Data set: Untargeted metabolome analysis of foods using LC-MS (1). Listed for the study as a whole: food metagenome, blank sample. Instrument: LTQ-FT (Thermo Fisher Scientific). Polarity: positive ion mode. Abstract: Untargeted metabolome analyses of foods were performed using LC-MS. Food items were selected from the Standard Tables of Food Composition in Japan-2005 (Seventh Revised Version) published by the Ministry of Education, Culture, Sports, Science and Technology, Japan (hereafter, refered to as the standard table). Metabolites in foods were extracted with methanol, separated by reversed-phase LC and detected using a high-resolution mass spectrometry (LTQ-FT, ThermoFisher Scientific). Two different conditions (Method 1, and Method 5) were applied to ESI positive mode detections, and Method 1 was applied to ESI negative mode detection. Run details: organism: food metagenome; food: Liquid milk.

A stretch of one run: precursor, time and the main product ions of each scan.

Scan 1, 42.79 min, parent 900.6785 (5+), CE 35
855.438  3
968.710  6
1043.869  2
1059.739  2
1064.169  2
1068.873  100
1070.265  3
1916.837  3
1957.238  7
1970.260  4
1971.650  3
1979.672  2
1988.345  2
1991.973  2
1993.914  5

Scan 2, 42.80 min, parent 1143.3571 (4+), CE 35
930.248  8
1059.861  11
1064.521  8
1065.961  9
1069.107  12
1079.891  38
1080.830  6
1121.526  8
1207.375  40
1208.189  7
1287.746  11
1334.027  7
1391.971  6
1424.936  100
1859.074  5
1926.714  7
1937.983  5
1971.167  8
1974.151  6
1988.937  7
1991.162  5
1995.917  5

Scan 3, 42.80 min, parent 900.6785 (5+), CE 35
861.600  7
868.453  7
949.726  7
1059.625  8
1068.873  33
1135.915  7
1786.755  7
1883.861  61
1887.310  7
1913.935  20
1920.505  7
1925.144  16
1939.295  10
1961.646  23
1968.407  12
1977.227  7
1980.294  39
1982.180  62
1986.603  14
1992.785  8
1993.975  14
1996.812  100

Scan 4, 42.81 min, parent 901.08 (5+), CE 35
885.012  5
968.710  9
1059.900  19
1068.975  100
1862.626  5
1897.468  16
1915.108  8
1923.827  22
1942.598  10
1944.239  11
1946.089  5
1948.430  12
1954.824  5
1957.655  8
1962.031  10
1969.053  8
1973.462  9
1983.511  19
1987.535  10
1990.826  14
1997.522  12
1999.534  15

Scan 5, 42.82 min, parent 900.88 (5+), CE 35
854.174  4
966.465  6
1059.973  5
1061.720  4
1068.745  51
1744.344  4
1853.960  8
1860.773  8
1875.851  5
1900.853  29
1941.973  7
1943.875  12
1945.040  15
1957.720  4
1970.229  6
1970.839  10
1971.754  28
1980.608  19
1983.015  100
1988.401  20
1989.711  17
1998.455  11

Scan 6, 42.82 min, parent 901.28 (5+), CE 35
968.931  4
1044.054  3
1059.971  7
1068.912  100
1069.970  3
1865.361  5
1873.427  3
1920.302  3
1966.409  8
1969.469  3
1970.795  2
1985.533  10
1992.180  3

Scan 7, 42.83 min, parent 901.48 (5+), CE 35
855.182  2
968.875  7
1060.137  3
1064.552  2
1068.964  100
1934.220  3
1971.292  3
1987.735  2
1996.744  5
1998.114  2

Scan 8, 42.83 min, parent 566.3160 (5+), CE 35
376.468  18
426.006  12
495.635  24
529.453  13
552.054  12
606.039  16
641.359  13
642.735  19
643.722  10
654.477  11
660.370  100
661.088  44
673.894  18
686.885  18
693.264  40
693.956  11
729.649  11
731.772  22
908.817  23
1916.327  13
1961.297  11
1997.534  14

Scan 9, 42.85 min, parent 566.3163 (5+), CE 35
376.578  12
425.993  9
495.506  11
529.500  13
596.920  9
606.147  21
641.126  15
642.690  15
643.954  21
660.482  100
661.286  15
673.822  13
687.001  13
687.771  9
693.453  27
731.567  10
732.287  12
774.891  11
827.337  9
908.808  17
1923.670  18
1988.714  12

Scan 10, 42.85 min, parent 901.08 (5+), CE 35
968.978  4
1043.932  4
1059.902  7
1064.458  3
1068.814  100
1871.534  4
1875.950  6
1905.844  13
1916.651  6
1926.390  4
1931.476  6
1953.624  10
1955.469  7
1963.313  17
1971.506  7
1974.008  5
1975.423  14
1979.731  5
1985.142  3
1988.112  4
1992.081  32
1995.695  5

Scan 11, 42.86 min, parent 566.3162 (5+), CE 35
376.489  15
425.917  13
495.590  17
529.540  17
606.373  25
640.919  12
641.712  10
642.758  19
643.785  19
654.463  12
660.372  100
661.008  36
673.785  12
687.137  18
693.295  40
729.815  15
731.848  19
908.870  18
1951.826  10
1961.965  18
1962.904  11
1982.963  9

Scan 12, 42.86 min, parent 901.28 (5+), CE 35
855.412  3
887.116  2
968.819  3
1044.151  3
1060.029  5
1064.393  4
1068.923  100
1069.819  3
1928.341  5
1961.032  7
1980.204  3
1981.136  6
1982.358  6
1983.551  2
1988.692  2
1989.824  4
1993.705  2
1998.375  7

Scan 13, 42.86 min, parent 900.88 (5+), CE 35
847.149  14
876.911  12
970.838  21
1068.889  72
1881.576  28
1894.141  16
1916.230  19
1917.642  11
1932.145  26
1943.298  20
1945.853  12
1949.522  93
1957.498  33
1967.868  17
1969.989  30
1972.754  37
1973.608  52
1985.936  46
1989.623  100
1990.580  32
1991.405  24
1996.589  36

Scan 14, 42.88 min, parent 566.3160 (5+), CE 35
377.085  9
426.041  9
495.669  20
529.594  12
597.087  8
606.206  20
640.940  12
642.621  13
643.537  20
654.647  9
660.480  100
673.807  10
687.080  20
693.557  41
729.716  10
731.705  19
908.831  23
909.634  7
965.321  8
1929.729  9
1941.549  7
1983.169  19

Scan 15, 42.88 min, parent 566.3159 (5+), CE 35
361.331  6
376.446  15
426.023  8
495.509  15
529.564  11
606.268  15
641.228  18
642.575  11
643.571  17
654.488  7
660.510  100
673.835  13
675.975  5
686.910  13
693.505  41
729.772  7
731.721  17
908.729  13
909.537  7
1955.563  8
1969.174  7
1993.833  7

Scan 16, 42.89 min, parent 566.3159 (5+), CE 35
361.214  6
376.531  16
411.946  10
425.788  9
495.672  18
529.456  12
606.317  15
641.091  15
642.480  7
643.402  12
654.285  7
660.429  100
673.743  12
687.092  16
693.436  31
694.227  6
729.726  6
731.794  15
908.898  16
965.495  7
1913.529  11
1935.331  9

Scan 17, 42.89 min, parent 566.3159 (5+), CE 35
376.522  13
411.862  8
425.921  12
495.574  15
529.524  9
606.300  13
641.293  20
642.709  16
643.763  15
660.481  100
661.777  6
673.911  6
687.033  11
693.518  32
731.651  12
732.469  8
774.717  7
908.801  10
965.832  8
1975.831  15
1977.848  8
1993.103  7

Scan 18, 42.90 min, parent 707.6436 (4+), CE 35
647.173  3
687.145  3
693.496  100
738.157  4
751.430  17
752.489  6
817.518  5
854.140  5
854.826  9
857.198  3
859.847  4
860.503  10
894.921  5
898.050  3
908.809  4
965.290  3
966.055  3
989.961  3
1950.704  3
1973.203  3
1990.471  3
1992.614  3

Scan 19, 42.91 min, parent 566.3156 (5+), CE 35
376.379  13
495.585  31
529.492  14
606.230  25
641.095  18
642.902  22
643.733  18
660.086  39
660.711  100
687.025  19
693.137  33
693.898  25
731.560  14
732.163  19
908.777  26
965.354  13
1917.968  19
1945.272  19
1974.942  16
1985.230  30
1986.778  27
1998.537  21

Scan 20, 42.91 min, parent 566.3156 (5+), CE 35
376.570  13
425.974  11
495.606  29
529.509  12
596.997  11
606.198  11
640.981  13
642.659  13
643.390  17
644.036  7
654.521  9
660.468  100
673.811  8
687.103  14
693.321  34
694.136  11
729.770  7
731.836  24
774.847  9
908.452  7
909.193  18
1997.873  28

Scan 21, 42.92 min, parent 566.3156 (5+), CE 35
376.498  14
425.912  15
496.056  11
529.458  9
606.573  10
640.954  14
642.639  10
643.703  17
654.603  7
660.548  100
673.867  15
687.146  15
693.337  23
694.170  11
729.772  8
731.805  12
908.876  17
1907.251  8
1945.447  20
1951.859  8
1997.595  10
1998.646  35

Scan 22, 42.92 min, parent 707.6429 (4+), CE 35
647.214  2
687.212  3
693.523  100
738.146  4
751.477  21
752.566  6
832.634  2
854.672  15
857.102  4
859.893  4
860.552  9
895.521  5
898.058  3
908.806  5
965.233  6
990.107  4
1029.837  3
1039.732  3
1914.992  4
1957.458  2
1967.972  3
1992.762  3

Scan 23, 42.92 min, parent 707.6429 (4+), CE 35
688.095  4
693.152  56
693.875  100
738.195  5
751.422  26
752.480  11
817.560  6
832.479  5
854.457  25
860.461  16
894.806  8
908.656  7
989.990  7
1029.791  4
1960.453  8
1971.488  5
1972.350  12
1983.233  16
1987.290  4
1992.108  26
1992.885  17
1999.807  9

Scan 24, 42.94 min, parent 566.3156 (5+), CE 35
376.553  12
425.991  7
495.642  17
529.560  14
596.888  8
606.065  8
606.738  10
641.172  16
642.685  16
643.784  17
660.471  100
673.680  10
687.256  14
693.249  25
729.840  16
731.810  19
774.686  12
908.783  21
1982.286  7
1983.215  10
1987.419  16
1995.787  8

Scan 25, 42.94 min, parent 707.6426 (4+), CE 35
647.093  2
660.367  3
673.729  2
687.207  3
693.522  100
737.955  3
751.434  17
752.524  7
817.387  2
854.532  15
857.105  3
860.273  7
894.930  5
897.873  4
908.521  2
909.278  3
965.275  3
989.708  2
990.353  3
1029.869  3
1921.723  3
1960.568  2

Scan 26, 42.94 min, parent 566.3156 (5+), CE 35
376.517  16
377.548  9
426.047  12
495.573  21
529.590  13
606.273  24
641.339  18
642.877  21
643.843  14
660.377  100
661.189  34
673.836  12
687.184  10
693.532  36
729.799  11
731.741  16
908.798  14
909.631  9
1909.168  12
1979.250  12
1984.103  28
1997.781  10

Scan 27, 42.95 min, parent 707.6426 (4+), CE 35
693.564  100
738.119  3
751.485  17
752.502  7
817.589  2
832.772  3
854.530  12
857.067  2
859.903  3
860.582  6
895.384  4
897.795  4
900.675  3
909.404  3
965.373  3
990.059  3
1094.574  4
1913.344  3
1946.902  3
1985.701  3
1986.339  7

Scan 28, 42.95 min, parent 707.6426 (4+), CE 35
529.419  2
647.431  4
660.589  2
693.483  100
738.241  2
751.444  17
752.471  5
817.501  4
854.392  16
857.187  4
859.954  5
860.614  6
895.061  5
898.021  3
908.701  5
990.405  3
1030.316  3
1093.953  3
1955.661  3
1966.317  4
1983.901  4
1989.302  3

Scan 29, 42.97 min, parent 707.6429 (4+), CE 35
529.509  2
647.207  2
660.411  2
687.128  2
693.575  100
738.024  3
751.442  16
752.514  6
817.777  3
854.400  21
855.461  2
860.307  10
894.813  3
895.483  3
897.941  4
908.646  3
965.932  2
1039.591  2
1093.799  3
1957.754  2
1980.582  2
1981.380  2

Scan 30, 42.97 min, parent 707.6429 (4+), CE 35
529.533  4
582.843  3
647.254  5
687.041  3
693.460  100
751.459  20
752.459  5
817.545  4
854.121  11
854.789  5
860.171  11
894.866  6
897.872  3
908.725  8
965.448  6
989.854  4
1029.868  4
1976.969  3
1978.182  6
1981.661  7
1991.164  7
1994.940  5

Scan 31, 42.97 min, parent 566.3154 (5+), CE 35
309.856  9
376.479  17
426.025  13
495.701  22
529.578  11
596.941  8
606.275  19
641.172  15
642.548  11
643.532  23
644.391  14
660.363  100
661.061  36
673.752  10
686.909  16
693.593  54
729.934  12
731.731  25
908.875  20
965.334  9
1993.344  18
1996.777  9

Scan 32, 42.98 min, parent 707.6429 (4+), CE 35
646.941  3
660.392  3
687.458  3
693.521  100
694.755  5
738.127  4
751.454  20
752.558  6
817.668  3
854.370  13
855.154  5
857.094  3
860.292  8
894.941  6
897.909  4
908.630  3
965.423  3
966.264  3
1029.956  3
1948.424  4
1986.407  13
1999.326  5

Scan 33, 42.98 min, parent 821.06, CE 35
620.938  43
730.528  51
736.721  34
757.010  24
776.889  37
778.130  60
786.315  72
787.001  25
788.048  23
794.377  29
804.892  100
805.821  26

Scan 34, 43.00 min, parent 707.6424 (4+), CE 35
583.082  3
647.166  4
660.351  3
687.157  3
693.447  100
737.960  5
751.464  19
752.533  5
817.480  4
854.355  15
857.344  4
860.123  7
894.827  6
898.003  4
900.578  3
908.881  5
965.273  4
989.876  4
1914.571  3
1923.160  3
1970.417  5
1973.706  6

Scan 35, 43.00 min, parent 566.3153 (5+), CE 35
376.436  18
377.410  12
425.807  11
495.645  25
529.530  14
606.316  22
641.093  19
642.696  16
643.712  22
654.661  9
660.488  100
661.416  22
673.814  18
687.064  13
693.359  43
694.033  15
729.925  16
731.984  30
774.776  9
908.685  21
965.806  9
1981.674  12

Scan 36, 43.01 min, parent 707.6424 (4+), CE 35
583.128  3
643.334  2
647.223  3
673.750  2
693.605  100
733.739  3
738.392  2
751.434  16
752.474  6
854.349  11
855.220  6
860.436  11
895.061  5
898.095  2
900.834  2
908.924  5
965.350  2
990.071  3
1965.756  4
1974.128  3
1994.072  6
1998.163  3

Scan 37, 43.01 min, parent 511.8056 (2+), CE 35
212.969  7
405.814  100
412.815  2
713.536  3
728.653  4
810.608  100

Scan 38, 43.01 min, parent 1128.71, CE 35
874.066  23
895.680  16
920.772  14
956.748  24
972.435  34
983.913  37
986.113  16
1004.172  18
1008.723  18
1037.148  19
1043.452  15
1045.498  28
1049.883  18
1078.446  16
1081.013  16
1082.873  26
1084.580  30
1088.622  18
1096.442  16
1103.744  22
1108.447  100
1116.338  16

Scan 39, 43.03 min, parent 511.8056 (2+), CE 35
185.126  3
213.047  5
405.806  100
462.322  2
550.524  2
810.527  68

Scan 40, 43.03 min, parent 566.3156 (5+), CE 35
376.979  12
425.872  8
495.542  15
496.231  8
529.498  10
597.110  9
606.399  23
640.994  10
642.716  9
643.682  14
660.535  100
674.312  8
686.841  11
693.382  33
694.130  9
729.686  12
731.815  18
770.720  7
908.675  11
1837.671  11
1989.808  25
1992.476  8

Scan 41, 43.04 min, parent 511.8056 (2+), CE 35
185.195  2
213.067  5
405.907  100
502.911  3
810.551  50
811.620  15

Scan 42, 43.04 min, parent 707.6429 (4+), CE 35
647.177  7
687.363  4
693.134  47
693.756  100
694.751  4
738.122  9
751.430  24
752.413  8
817.558  4
832.504  5
854.154  9
854.769  11
857.378  4
860.277  10
894.957  5
897.869  6
908.822  5
965.366  5
1029.751  6
1039.294  4
1992.850  7
1994.566  6

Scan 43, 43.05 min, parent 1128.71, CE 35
411.889  16
564.288  16
844.856  25
883.256  14
891.486  16
895.760  75
909.081  16
981.896  100
982.617  26
983.463  36
1007.135  18
1022.454  21
1055.703  18
1060.471  17
1073.209  20
1078.756  23
1084.716  29
1088.773  54
1108.287  23
1109.181  28
1111.645  47
1113.343  14

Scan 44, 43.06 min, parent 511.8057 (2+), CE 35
213.075  5
405.810  100
713.649  2
810.560  68

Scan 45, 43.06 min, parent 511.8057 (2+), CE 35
213.143  7
405.971  100
810.564  57
811.597  19

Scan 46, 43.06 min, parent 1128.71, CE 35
505.284  17
850.150  33
884.372  22
897.443  22
907.642  17
934.732  16
962.677  30
981.983  88
983.125  21
999.611  22
1036.923  29
1038.624  18
1041.931  39
1047.747  20
1070.933  15
1100.454  16
1101.203  13
1104.161  49
1105.126  28
1108.317  100
1108.974  41
1113.092  31

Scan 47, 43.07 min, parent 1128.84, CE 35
638.726  18
756.917  19
780.441  18
822.346  17
850.503  53
862.366  15
870.611  15
886.760  18
896.023  68
981.798  81
983.011  21
995.874  17
998.729  16
1047.642  15
1053.338  18
1058.849  16
1065.738  16
1086.750  25
1088.843  100
1105.035  15
1108.529  79
1112.329  24

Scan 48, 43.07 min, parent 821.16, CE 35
717.500  37
726.338  36
736.497  25
753.833  100
760.395  26
775.867  54
778.243  87
778.966  35
786.308  33
787.114  53
794.983  24
804.554  44
805.755  37

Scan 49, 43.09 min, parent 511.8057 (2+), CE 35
185.116  2
213.066  9
405.930  100
407.045  2
713.452  2
810.534  61
811.652  18

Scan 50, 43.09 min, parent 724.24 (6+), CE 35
549.929  41
582.981  99
620.724  58
647.257  87
650.815  22
674.575  23
758.444  21
763.029  61
827.840  61
865.548  100
941.700  31
1017.323  31
1921.423  24
1957.449  67
1966.448  39
1971.441  62
1979.791  18
1981.524  27
1984.984  30
1985.894  96
1989.156  33
1991.945  20

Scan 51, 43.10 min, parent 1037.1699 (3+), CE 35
895.571  14
949.703  85
955.610  48
983.677  87
987.576  15
993.332  67
1004.833  53
1064.198  70
1204.104  15
1304.141  18
1304.798  14
1345.884  20
1354.942  21
1432.958  100
1941.357  47
1947.401  43
1971.666  23
1974.617  46
1983.178  22
1986.012  28
1986.778  18
1988.650  33

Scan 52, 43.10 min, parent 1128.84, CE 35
741.814  13
749.038  20
757.022  14
762.312  12
850.727  73
871.375  23
884.236  27
891.115  13
895.890  26
916.745  18
981.745  57
982.572  22
983.460  13
1016.110  37
1049.934  14
1064.117  18
1072.826  13
1081.489  13
1088.680  79
1104.960  42
1108.880  100
1111.053  11

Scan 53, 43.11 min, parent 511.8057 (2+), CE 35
213.054  5
214.050  2
406.206  100
406.880  14
810.540  14
811.501  48
812.634  11

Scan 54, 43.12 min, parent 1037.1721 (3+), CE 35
949.537  63
950.195  48
955.458  39
956.122  33
983.544  100
984.434  36
993.317  53
1004.950  68
1063.979  45
1064.622  44
1204.569  26
1295.483  24
1304.396  43
1433.017  62
1928.016  38
1945.650  22
1947.395  41
1971.627  28
1977.427  30
1989.922  55
1998.134  75
1999.505  70

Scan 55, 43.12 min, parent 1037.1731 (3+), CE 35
949.647  50
955.772  26
983.559  37
993.406  58
1004.811  25
1064.333  27
1109.989  18
1304.261  35
1432.770  34
1433.425  28
1902.676  100
1909.574  36
1917.113  19
1923.960  33
1932.564  22
1933.645  24
1940.069  15
1947.038  37
1981.338  20
1986.674  21
1987.453  33
1997.679  17

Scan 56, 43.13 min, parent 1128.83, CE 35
373.709  21
636.440  19
657.423  17
850.238  25
861.733  14
862.552  30
892.473  21
941.921  22
963.749  23
976.771  28
981.455  40
983.594  48
1008.941  20
1060.021  40
1075.838  15
1088.883  35
1095.128  22
1099.006  23
1101.321  40
1105.498  18
1108.749  100
1111.680  55

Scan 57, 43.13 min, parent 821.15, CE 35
730.432  23
749.489  25
753.814  55
757.133  33
775.532  32
778.026  75
786.399  100
791.676  62
805.281  23
806.250  24

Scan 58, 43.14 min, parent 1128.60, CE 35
340.147  32
564.337  25
745.574  27
799.463  23
820.922  44
891.723  42
912.748  100
941.728  27
958.169  49
981.818  47
1003.032  60
1023.418  40
1027.517  88
1031.505  25
1047.998  48
1079.284  29
1083.215  81
1084.475  50
1088.895  71
1104.488  47
1106.754  92
1113.388  51

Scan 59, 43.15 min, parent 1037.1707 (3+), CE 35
949.381  19
949.989  60
955.766  56
983.640  92
984.630  15
993.555  84
1004.704  37
1015.176  13
1064.324  64
1139.625  13
1204.271  31
1247.768  17
1295.398  19
1304.415  34
1354.581  14
1433.077  100
1433.832  14
1489.580  18
1883.508  37
1956.281  14
1979.552  17
1992.712  30

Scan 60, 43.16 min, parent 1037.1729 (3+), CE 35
949.588  72
955.625  60
983.542  100
984.474  38
993.339  64
998.092  19
1004.888  62
1064.231  70
1204.197  36
1303.943  27
1354.818  24
1432.997  91
1489.508  24
1873.590  39
1934.556  23
1938.969  18
1945.070  66
1954.835  38
1965.495  19
1973.403  40
1989.275  33
1996.858  20

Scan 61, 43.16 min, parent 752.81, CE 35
505.202  38
516.547  19
638.094  49
687.518  24
707.529  26
713.905  27
717.018  100
717.958  22
728.592  27
729.538  44
734.141  30
736.750  22

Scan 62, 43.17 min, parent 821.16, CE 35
750.636  33
753.858  35
755.800  37
773.636  36
775.146  47
778.138  98
786.280  100
800.542  49
806.330  90

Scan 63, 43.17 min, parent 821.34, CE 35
730.620  23
753.974  48
757.344  47
759.951  22
763.336  25
776.173  43
777.738  41
778.350  73
786.701  100
806.231  40
